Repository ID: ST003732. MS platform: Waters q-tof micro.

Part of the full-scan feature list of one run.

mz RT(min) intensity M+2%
712.525 3.31 5.7e3 -
662.512 3.31 6.3e3 11
738.539 3.31 2.0e3 -
748.544 3.35 1.6e3 -
104.107 3.36 1.5e3 -
686.508 3.36 1.4e3 -
772.546 3.36 5.1e3 -
366.374 3.36 3.2e3 -
788.524 3.36 2.3e3 -
496.340 3.37 2.2e3 -
774.554 3.37 1.6e3 -
773.549 3.38 2.7e3 -
340.357 3.38 2.5e3 -
756.543 3.40 4.3e3 -
690.508 3.40 1.6e3 -
702.508 3.40 1.2e4 11
876.554 3.40 1.1e4 20
717.550 3.40 5.8e3 18
892.526 3.40 5.4e3 -
802.588 3.40 2.1e3 -
724.494 3.40 1.9e3 -
800.522 3.40 4.6e3 -
792.494 3.40 2.2e3 -
339.288 3.40 2.2e3 -
802.601 3.40 2.1e3 -
623.504 3.40 2.1e3 -
816.499 3.40 1.9e3 -
801.647 3.40 1.6e3 -
776.517 3.41 4.0e3 -
782.567 3.41 3.6e3 -
792.567 3.42 1.5e3 -
776.579 3.42 1.0e4 -
662.512 3.42 4.3e3 11
717.538 3.42 3.1e3 -
918.539 3.42 2.5e3 -
818.507 3.42 2.3e3 -
700.558 3.42 1.8e3 -
902.569 3.43 5.3e3 16
716.524 3.43 4.2e3 -
798.561 3.43 2.3e3 -
689.529 3.43 1.7e3 -
736.578 3.43 2.1e3 -
919.541 3.43 1.5e3 -
842.510 3.44 7.6e3 31
716.516 3.44 3.3e3 -
894.526 3.44 2.3e3 -
700.570 3.44 2.3e3 -
688.528 3.44 4.0e3 -
274.095 3.44 2.1e3 -
762.600 3.44 2.0e3 -
909.550 3.44 1.6e3 -
750.502 3.44 5.1e3 -
649.519 3.44 3.7e3 -
700.529 3.44 2.9e3 -
862.619 3.44 2.8e3 19
824.582 3.44 1.6e3 -
1153.725 3.45 9.2e3 17
792.555 3.45 1.5e3 -
803.537 3.45 1.5e3 -
708.555 3.45 3.6e3 -
722.569 3.46 2.2e3 -
766.535 3.48 3.5e3 -
762.561 3.48 2.8e3 -
763.579 3.48 1.5e3 -
102.128 3.49 2.5e3 -
776.577 3.50 2.6e3 -
717.544 3.50 1.7e3 -
722.526 3.50 1.4e3 -
750.564 3.51 9.0e3 -
537.354 3.51 1.7e3 -
793.551 3.51 2.9e3 -
772.546 3.51 2.2e3 -
734.586 3.51 1.8e3 -
792.552 3.52 5.4e3 -
738.540 3.52 1.6e3 -
743.542 3.52 2.0e3 -
102.134 3.52 1.5e3 -
765.516 3.53 4.3e3 -
750.504 3.53 2.3e3 -
760.539 3.53 1.7e3 -
690.509 3.53 1.5e3 -
812.523 3.54 1.1e4 21
716.520 3.54 4.8e3 -
764.554 3.54 2.4e3 -
870.529 3.54 2.1e3 -
762.544 3.54 2.0e3 -
716.465 3.55 8.8e3 18
854.562 3.55 3.9e3 -
769.477 3.55 1.4e3 -
768.477 3.55 3.4e3 -
920.546 3.55 2.4e3 -
827.531 3.55 1.7e3 -
868.527 3.55 6.8e3 -
764.569 3.55 2.7e3 -
736.565 3.55 1.8e3 -
888.627 3.55 1.5e3 -
920.535 3.56 2.5e3 -
838.542 3.57 3.6e3 -
792.488 3.57 2.3e3 -
828.563 3.57 2.0e3 -
742.537 3.58 7.7e3 -
792.497 3.58 2.7e3 -
791.529 3.58 2.1e3 -
776.522 3.58 8.8e3 24
743.483 3.58 4.2e3 -
794.495 3.58 3.5e3 -
791.541 3.58 3.1e3 -
809.522 3.58 2.2e3 -
739.517 3.59 1.1e4 -
881.517 3.59 4.5e3 -
809.511 3.59 1.8e3 -
750.553 3.59 1.6e3 -
742.479 3.59 9.2e3 -
550.491 3.59 3.0e3 -
760.585 3.59 1.4e3 -
650.513 3.59 9.0e3 -
876.560 3.60 1.2e4 -
783.570 3.60 3.4e3 -
764.562 3.60 2.4e3 -
762.585 3.60 2.3e3 -
741.514 3.60 1.8e3 -
791.528 3.60 1.8e3 -
722.511 3.60 1.4e3 -
768.553 3.60 5.3e3 14
928.595 3.60 3.3e3 -
531.406 3.60 1.4e3 -
836.536 3.61 5.1e3 -
708.542 3.61 1.9e3 -
878.569 3.61 8.9e3 -
339.291 3.61 3.3e3 -
577.511 3.61 3.2e3 -
906.601 3.61 2.6e3 -
714.548 3.61 1.8e3 -
651.532 3.61 1.1e4 -
835.534 3.62 1.0e4 -
923.503 3.62 2.0e3 -
844.525 3.62 2.4e3 -
581.309 3.62 1.8e3 -
929.515 3.62 1.6e3 -
911.566 3.63 5.7e3 -
930.605 3.63 2.6e3 -
783.566 3.63 1.0e4 -
888.559 3.63 4.1e3 -
880.585 3.63 8.2e3 -
818.512 3.63 6.4e3 -
1156.737 3.63 1.8e3 -
840.593 3.63 1.6e3 -
770.500 3.65 3.4e3 -
844.532 3.65 2.5e3 -
764.557 3.65 2.3e3 -
820.511 3.65 7.2e3 12
734.559 3.65 5.6e3 -
1155.741 3.65 2.5e3 34
793.558 3.65 3.5e3 -
790.571 3.65 2.3e3 -
686.514 3.66 2.7e3 -
742.539 3.67 8.9e3 -
762.514 3.67 5.2e3 33
743.480 3.68 3.1e3 -
790.553 3.68 2.7e3 -
788.591 3.68 2.3e3 -
821.515 3.68 3.2e3 -
740.533 3.68 1.6e3 -
859.594 3.69 1.9e3 -
810.495 3.69 1.8e3 -
820.619 3.69 1.7e3 -
903.557 3.69 1.6e3 -
735.562 3.69 1.4e3 -
894.543 3.69 2.5e3 -
795.495 3.69 1.5e3 -
743.538 3.69 4.0e3 -
790.538 3.70 4.4e3 -
810.508 3.70 2.1e3 -
804.607 3.70 1.5e3 -
878.572 3.70 5.9e3 -
549.489 3.70 8.0e3 -
769.499 3.70 7.4e3 -
600.504 3.70 2.1e3 -
778.591 3.70 1.7e3 -
769.566 3.71 2.8e3 -
791.538 3.71 2.2e3 -
771.513 3.72 2.0e3 -
883.530 3.72 1.9e3 -
716.523 3.72 8.9e3 -
789.528 3.72 7.0e3 -
895.562 3.72 1.5e3 -
609.521 3.72 1.5e3 -
708.551 3.72 3.2e3 -
747.521 3.72 2.5e3 -
577.508 3.72 2.1e3 -
790.601 3.72 1.7e3 -
869.549 3.72 1.4e3 -
654.534 3.73 2.3e3 -
672.540 3.73 1.4e3 -
845.530 3.73 4.5e3 -
750.544 3.73 1.9e3 -
738.540 3.73 1.5e3 -
714.526 3.73 1.4e3 -
861.550 3.73 8.0e3 19
896.541 3.73 3.9e3 -
